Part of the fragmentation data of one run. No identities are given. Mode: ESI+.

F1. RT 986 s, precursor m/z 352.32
Short (0-5%):
127.111	128.056	149.132	163.148	175.148	209.189	210.185	240.182	307.298	334.309
Medium (5-30%):
97.101	109.101	121.101	123.117	135.117	137.132	141.127	142.159	151.148	161.132	179.143	195.174	251.201	299.273	317.283	352.322
Tall (30-100%):
95.085	335.294

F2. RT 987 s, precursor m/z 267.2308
Medium (5-30%):
97.101	107.085	109.064	111.116	121.101	123.080	137.096	141.091	147.116	151.112	155.107	161.132	165.164	191.179	193.158	221.226	231.210
Tall (30-100%):
95.085	109.101	113.059	123.117	137.132	151.148	165.127	179.143	183.138	249.221	267.230

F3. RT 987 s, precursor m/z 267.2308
Short (0-5%):
81.091	83.115	95.087	97.079	121.164	125.151	127.122	141.133	155.124	181.147	191.151	193.199	225.183
Medium (5-30%):
109.109	123.105	137.155	151.121	165.168	169.186	179.176	183.131	197.143	209.140	211.114	221.234	231.190	267.233
Tall (30-100%):
249.230

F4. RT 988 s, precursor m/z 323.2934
Short (0-5%):
97.105	127.040	137.108	149.148	177.149	179.103	181.227	193.143	201.130	207.187	211.208	221.223	225.126	239.186	247.232	253.233	263.264	277.244	306.289
Medium (5-30%):
109.088	123.114	163.158	191.165	265.253	267.289	287.238	323.295
Tall (30-100%):
305.292

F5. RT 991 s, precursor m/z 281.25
Short (0-5%):
95.134	127.061	141.160	161.207	163.125	166.980	181.202	183.210	189.216	211.127	221.192
Medium (5-30%):
109.150	123.101	137.113	149.160	151.154	179.138	205.156	206.097	207.126	223.151	225.201	235.194	239.203	246.263	264.201
Tall (30-100%):
245.229	263.210

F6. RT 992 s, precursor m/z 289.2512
Short (0-5%):
109.100	123.125	135.101	147.115	151.144	161.104	167.203	179.218	187.132	193.176	203.243	227.271	229.246	243.231	272.189
Medium (5-30%):
149.162	163.212	175.155	177.127	191.131	201.166	205.167	219.167	231.214	261.243
Tall (30-100%):
215.167	233.151	271.249

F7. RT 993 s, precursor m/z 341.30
Short (0-5%):
123.161	149.129	161.157	167.100	169.203	183.184	189.193	191.246	197.154	212.144	229.259	256.271	257.199	268.228	271.147	281.336	283.345	295.180
Medium (5-30%):
135.075	151.156	163.153	201.152	267.237	285.238	305.341	324.324
Tall (30-100%):
219.156	323.301

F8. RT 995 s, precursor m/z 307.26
Short (0-5%):
153.100
Medium (5-30%):
109.149	123.081	137.173	149.071	163.211	165.146	167.096	177.123	179.146	181.145	187.172	193.175	195.108	205.224	209.187	219.208	223.049	231.260	233.216	237.238	249.184	251.263	261.259	265.322	271.213	290.220
Tall (30-100%):
289.243

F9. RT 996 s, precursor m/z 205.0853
Short (0-5%):
82.959	107.125	117.110	137.100	147.052	178.176	195.111
Medium (5-30%):
163.123	187.126	188.058
Tall (30-100%):
135.003	149.105

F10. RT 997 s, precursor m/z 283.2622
Short (0-5%):
95.121	127.130	135.151	153.079	155.142	169.191	171.147	181.178	209.193	223.158	225.248	239.268	266.228
Medium (5-30%):
109.105	123.163	137.115	141.140	151.139	163.158	165.166	177.198	191.181	207.217	213.140	227.114	241.165
Tall (30-100%):
247.273	265.250

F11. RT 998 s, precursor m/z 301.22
Short (0-5%):
121.139	137.163	177.220	187.145	191.159	229.202	265.302
Medium (5-30%):
123.129	140.158	149.172	151.141	161.151	163.086	173.169	189.240	201.153	203.087	231.220	240.238	241.276	243.160	259.286	273.284	284.315
Tall (30-100%):
217.152	245.206	255.191	283.186

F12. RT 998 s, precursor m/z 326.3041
Short (0-5%):
95.085	97.101	109.101	111.117	123.117	291.268	308.292	309.279
Medium (5-30%):
284.294
Tall (30-100%):
298.310	326.305

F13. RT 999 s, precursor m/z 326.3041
Short (0-5%):
97.135	111.100	123.162	137.148	139.175	200.186	213.129	214.183	221.216	228.169	251.073	255.205	265.258	266.186	268.292	270.179	273.262	280.215	281.181	290.288	299.334
Medium (5-30%):
183.106	256.245	284.296	291.263
Tall (30-100%):
298.329	308.287	309.361

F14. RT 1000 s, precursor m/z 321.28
Short (0-5%):
205.104	220.204	245.219	247.215	261.281
Medium (5-30%):
109.043	123.104	149.086	151.139	163.108	165.196	177.151	179.193	181.140	191.151	193.130	195.203	209.119	219.170	223.123	237.177	251.231	263.258	265.101	275.198	285.296	304.163
Tall (30-100%):
303.238

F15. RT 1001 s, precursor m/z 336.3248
Medium (5-30%):
95.085	97.101	100.075	107.085	109.101	111.116	114.091	121.101	123.116	128.107	133.101	135.117	137.132	139.112	142.122	147.117	149.132	151.148	156.138	161.132	163.148	175.148	177.163	212.201	240.231
Tall (30-100%):
301.288	319.299	336.323

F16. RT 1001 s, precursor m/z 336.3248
Short (0-5%):
109.105	121.045	135.152	137.112	156.119	165.172	170.097	184.156	189.154	196.227	205.207	207.021	212.264	221.240	224.227	235.238	238.214	240.236	252.262	254.311	266.243	280.207	306.280	319.898
Medium (5-30%):
226.205	318.335
Tall (30-100%):
301.304	319.294

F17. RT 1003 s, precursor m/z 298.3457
Short (0-5%):
123.156	124.158	137.154	139.186	152.182	191.994	196.220	197.230	206.230	212.176	219.175	220.275	224.263	235.297	252.315	256.323	266.328	282.182
Medium (5-30%):
262.305	263.276
Tall (30-100%):
270.312	280.288	281.266

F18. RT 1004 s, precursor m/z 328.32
Short (0-5%):
97.127	140.166	185.194	187.148	188.186	206.225	214.168	215.269	226.220	251.145	253.094	254.155	255.234	259.044	268.296	269.314	270.925	272.139	273.203	283.274	284.178	286.163	292.273	293.302	299.286
Medium (5-30%):
300.310
Tall (30-100%):
310.293	311.235

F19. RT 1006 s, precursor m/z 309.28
Short (0-5%):
95.100	141.180	155.158	163.212	167.190	175.199	177.151	181.212	183.147	189.164	207.187	221.217	225.234	233.284	239.204	263.229
Medium (5-30%):
109.121	149.192	151.119	165.173	197.145	249.185	251.267	253.167	273.262	277.193	292.288
Tall (30-100%):
291.282

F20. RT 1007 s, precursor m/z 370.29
Short (0-5%):
212.242	241.131	258.041	268.229	269.136	296.322	298.164	300.138	310.255	312.221	313.249	315.271	324.255	325.214	328.289	338.327	351.413	362.232
Medium (5-30%):
314.227	334.344	335.402
Tall (30-100%):
227.099	352.345	353.249

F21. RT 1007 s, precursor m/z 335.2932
Medium (5-30%):
93.069	97.101	107.085	111.080	121.101	123.080	127.111	133.101	135.117	137.096	137.132	139.111	147.116	149.060	149.132	151.111	151.148	153.127	161.132	163.148	179.142	299.273	317.245	317.284
Tall (30-100%):
95.085	109.101	123.117	335.292

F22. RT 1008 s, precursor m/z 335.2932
Short (0-5%):
135.054	149.094	207.188	223.238	235.248	307.258	318.260
Medium (5-30%):
81.038	95.107	109.125	123.121	137.079	151.194	163.186	165.186	179.150	191.242	195.192	209.164	221.239	233.214	251.263	265.182	277.241	279.308	289.314	299.260
Tall (30-100%):
317.261

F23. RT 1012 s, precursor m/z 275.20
Short (0-5%):
89.087	97.127	111.150	123.160	161.133	175.159	189.108
Medium (5-30%):
107.088	109.149	135.137	137.163	149.135	151.173	153.195	163.152	177.217	201.204	203.180	217.241	229.269	231.243	233.228	247.267	258.202
Tall (30-100%):
191.170	205.138	219.168	257.257

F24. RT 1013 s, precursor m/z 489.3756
Short (0-5%):
105.063	119.127	140.144	207.208	223.173	229.150	247.151	255.281	265.231	293.114	351.434	362.206	369.270	378.189	401.317	404.466	417.302	429.281	431.474	453.472	481.084
Medium (5-30%):
335.375	383.150	433.331	471.370	472.426	474.423
Tall (30-100%):
377.254

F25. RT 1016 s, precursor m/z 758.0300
Medium (5-30%):
184.160	281.221	299.077	429.065	496.349	503.106	518.208	565.433	583.514	603.472	634.542	671.603	672.613	698.575	699.551	713.551	721.608	723.446	726.791	739.586	749.003
Tall (30-100%):
255.294	340.079	645.599	646.595	722.581	740.699	741.539

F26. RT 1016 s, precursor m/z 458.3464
Short (0-5%):
91.053	103.075	109.101	119.049	121.100	135.080	139.075	140.144	163.076	163.111	177.127	193.122	227.127	233.189	271.153	277.215
Medium (5-30%):
93.069	103.039	147.080	149.096	177.112	209.117	291.231	315.179
Tall (30-100%):
121.064	133.086	165.091	247.205

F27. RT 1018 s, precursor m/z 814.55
Short (0-5%):
256.103	440.076	543.468	709.572	753.594	754.589	784.252	798.401	805.783
Medium (5-30%):
255.214	629.625
Tall (30-100%):
797.564

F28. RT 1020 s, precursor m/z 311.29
Short (0-5%):
135.110	141.113	183.208
Medium (5-30%):
81.117	83.119	95.134	111.131	125.153	137.149	167.159	169.185	177.168	179.196	191.225	205.211	219.272	233.268	249.277	251.313	255.236	265.264	267.300
Tall (30-100%):
109.106	123.125	151.137	165.184	275.295	293.268

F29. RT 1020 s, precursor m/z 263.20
Short (0-5%):
95.085	97.101	109.101	123.080	123.117	135.116	137.133	147.080	149.059	161.096	163.111	177.091	177.127	178.094	189.127	193.122	203.143	207.137	245.153	245.190	245.226
Medium (5-30%):
135.080	149.096	151.075	165.091	175.111	179.106
Tall (30-100%):
263.200

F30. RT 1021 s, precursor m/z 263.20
Short (0-5%):
121.150	125.144	153.154	187.175	191.168	203.251	217.082	219.266	221.102	235.106	246.204
Medium (5-30%):
123.109	132.175	135.067	141.168	149.097	151.114	161.150	163.126	165.159	177.169	179.151	189.161	193.134	205.203	207.214
Tall (30-100%):
175.121	245.255

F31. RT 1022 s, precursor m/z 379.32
Short (0-5%):
97.101	111.117	121.101	127.112	137.096	155.107	163.148	177.164	179.143	209.153	219.173	251.237	343.222
Medium (5-30%):
95.085	109.101	123.117	135.117	137.132	149.060	149.132	151.148	165.164	191.179	233.226	257.154	343.299
Tall (30-100%):
361.310	379.318

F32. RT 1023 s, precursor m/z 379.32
Short (0-5%):
123.030	137.073	149.042	151.148	163.140	165.176	191.140	193.219	195.100	223.229	235.272	237.185	265.244	277.278	279.285	291.237	305.222	319.179	323.248	347.363	362.338
Medium (5-30%):
209.153	251.215	257.163	321.294	333.354	343.297
Tall (30-100%):
361.344

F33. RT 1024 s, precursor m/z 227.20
Short (0-5%):
111.090	115.145	124.986	127.109	129.168	131.176	135.125	137.115	141.168	143.180	147.178	151.049	163.192	174.998	183.230	224.121
Medium (5-30%):
121.110	133.156	139.063	167.204	171.162	181.182	199.180	210.227
Tall (30-100%):
165.092	169.095	191.209	209.218

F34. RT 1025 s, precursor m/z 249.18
Short (0-5%):
56.943	97.123	99.054	121.084	127.108	132.080	147.089	176.161	187.234	205.181	232.213
Medium (5-30%):
109.076	123.070	135.051	149.186	151.101	161.093	163.201	165.179	175.102	179.078	189.071	191.148	193.080	203.114	207.207	221.191
Tall (30-100%):
231.163

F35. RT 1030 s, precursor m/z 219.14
Short (0-5%):
107.064	119.058	137.124	151.186	159.121	178.119
Medium (5-30%):
97.036	131.030	145.134	163.118	173.186	175.183	177.145	191.209
Tall (30-100%):
135.071	149.133	201.133

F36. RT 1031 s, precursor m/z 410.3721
Short (0-5%):
123.081	149.049	171.218	221.158	247.215	256.227	282.270	288.295	290.294	309.331	312.347	353.435	354.338	355.263	366.154	368.372	375.366
Medium (5-30%):
250.191	289.251	352.341	364.242	365.326	369.091	374.234
Tall (30-100%):
350.337	392.363	393.376	410.375

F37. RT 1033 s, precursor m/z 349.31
Medium (5-30%):
95.085	97.064	97.101	107.085	111.116	119.085	121.101	123.080	125.096	127.111	133.101	135.116	137.096	137.132	149.060	149.132	163.148	165.163	167.143	191.179	237.145	240.268	331.257	331.303
Tall (30-100%):
109.101	123.117	151.148	349.307

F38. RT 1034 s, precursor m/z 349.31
Short (0-5%):
97.059	127.125	139.175	179.185	187.227	195.184	205.224	247.266	251.259	253.278	273.337
Medium (5-30%):
95.091	109.061	133.090	137.163	149.148	151.123	165.186	167.180	189.232	191.140	209.211	237.156	265.274	293.178	303.349	313.274
Tall (30-100%):
331.335

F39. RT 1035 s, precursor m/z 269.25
Short (0-5%):
121.135	125.075	135.070	139.163	141.086	153.165	155.161	165.207	169.140	171.188	181.073	191.208	193.200	199.214	209.214	219.277	225.261	241.243	252.244
Medium (5-30%):
109.097	111.132	137.111	167.194	213.181	227.259	237.281
Tall (30-100%):
233.224	251.194

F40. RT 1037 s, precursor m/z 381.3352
Short (0-5%):
125.132	127.112	233.226
Medium (5-30%):
95.085	97.101	111.080	111.116	121.101	135.117	137.096	137.132	139.111	140.143	149.059	149.132	151.148	155.106	163.148	165.163	177.163	191.179	193.195	205.195	221.190	345.314
Tall (30-100%):
109.101	123.117	363.325

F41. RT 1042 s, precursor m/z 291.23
Short (0-5%):
111.116	121.101	123.080	135.080	135.117	137.132	149.132	151.148	163.148	167.143	177.163	179.106	195.138	233.153	235.168	247.205	273.185	274.175
Medium (5-30%):
95.085	109.101	123.117	147.116	149.059	245.226	255.210	273.221	273.258
Tall (30-100%):
291.231

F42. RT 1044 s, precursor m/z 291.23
Short (0-5%):
123.167	137.144	147.121	149.127	151.146	153.163	163.173	165.199	167.194	169.090	179.167	193.172	195.219	203.207	207.176	209.137	217.220	221.184	231.224	233.172	247.238	249.244	274.154
Medium (5-30%):
235.162	245.210	255.167	291.232
Tall (30-100%):
273.241

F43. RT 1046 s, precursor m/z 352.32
Short (0-5%):
111.117	135.117	149.132	163.148	165.163	173.132	175.147	179.142	195.174	209.153	223.169	251.201	289.288
Medium (5-30%):
95.085	97.101	109.101	121.101	123.117	137.132	141.127	142.159	151.148	161.132	299.273	307.299	317.283	352.321
Tall (30-100%):
335.294

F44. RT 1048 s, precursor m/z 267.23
Short (0-5%):
121.101	123.080	137.096	151.111	155.107	161.132	191.179	193.158	197.153	209.190	249.257
Medium (5-30%):
95.085	97.101	109.101	111.116	113.059	123.117	137.132	141.091	151.148	165.127	165.164	179.143	183.138	221.226	231.210
Tall (30-100%):
249.221	267.231

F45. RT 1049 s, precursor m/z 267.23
Short (0-5%):
71.074	83.095	85.113	95.129	97.125	125.061	141.165	163.183	191.180	193.199	197.196	207.157
Medium (5-30%):
109.127	111.120	123.120	137.169	151.128	155.123	165.140	169.148	179.210	183.130	209.185	211.162	221.245	231.234	267.232
Tall (30-100%):
249.234

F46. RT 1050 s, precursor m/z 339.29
Short (0-5%):
99.138	109.092	111.145	123.102	137.163	140.125	149.110	151.138	155.102	191.132	195.231	207.216	209.203	217.135	225.190	255.173	269.264	279.187	281.346	291.291	311.320
Medium (5-30%):
265.256	293.283	303.266	322.253
Tall (30-100%):
283.163	321.290	339.290

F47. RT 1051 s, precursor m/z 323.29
Short (0-5%):
137.171	153.091	163.109	167.211	177.181	181.137	195.140	197.213	201.074	207.260	211.216	221.236	239.128	249.203	263.206	295.222	306.314
Medium (5-30%):
109.108	123.109	149.177	151.105	165.109	191.173	265.170	267.169	277.250	287.235
Tall (30-100%):
305.229

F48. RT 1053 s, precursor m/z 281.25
Short (0-5%):
95.123	111.078	121.110	125.107	141.095	155.112	181.151	206.091
Medium (5-30%):
123.136	137.134	149.182	151.181	163.141	169.095	193.189	197.187	205.163	207.248	211.186	221.177	223.248	225.191	235.293	239.226	246.268	264.206
Tall (30-100%):
245.254	263.256

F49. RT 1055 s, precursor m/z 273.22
Short (0-5%):
95.085	109.101	119.085	123.116	127.112	149.059	149.096	149.132	151.147	159.117	163.112	167.143	175.111	177.127	189.127	191.142	199.148	203.142	217.121	231.174	245.190	245.226	255.174
Medium (5-30%):
135.080	147.117	217.158	255.210
Tall (30-100%):
273.221

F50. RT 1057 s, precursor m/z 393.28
Short (0-5%):
123.091	149.062	229.127	233.218	235.056	263.217	271.137	281.156	309.202	323.321	333.239	335.301	337.128	347.273	348.267	357.352
Tall (30-100%):
375.348	376.276

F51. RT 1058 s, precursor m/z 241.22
Short (0-5%):
97.100	109.138	113.137	129.131	139.089	163.197	167.206	181.210	183.222	195.250	199.108	224.189
Medium (5-30%):
143.190	171.212	185.160	205.244
Tall (30-100%):
223.181

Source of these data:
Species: Homo sapiens
Acquired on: LTQ Orbitrap Velos
Time: 0 h
Method: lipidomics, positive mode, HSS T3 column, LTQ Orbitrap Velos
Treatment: icMERS-CoV infection
Material: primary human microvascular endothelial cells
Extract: MPLEx chloroform phase (lipids)
Study: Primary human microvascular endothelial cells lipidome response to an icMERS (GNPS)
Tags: omics, lipidomics, MERS-CoV
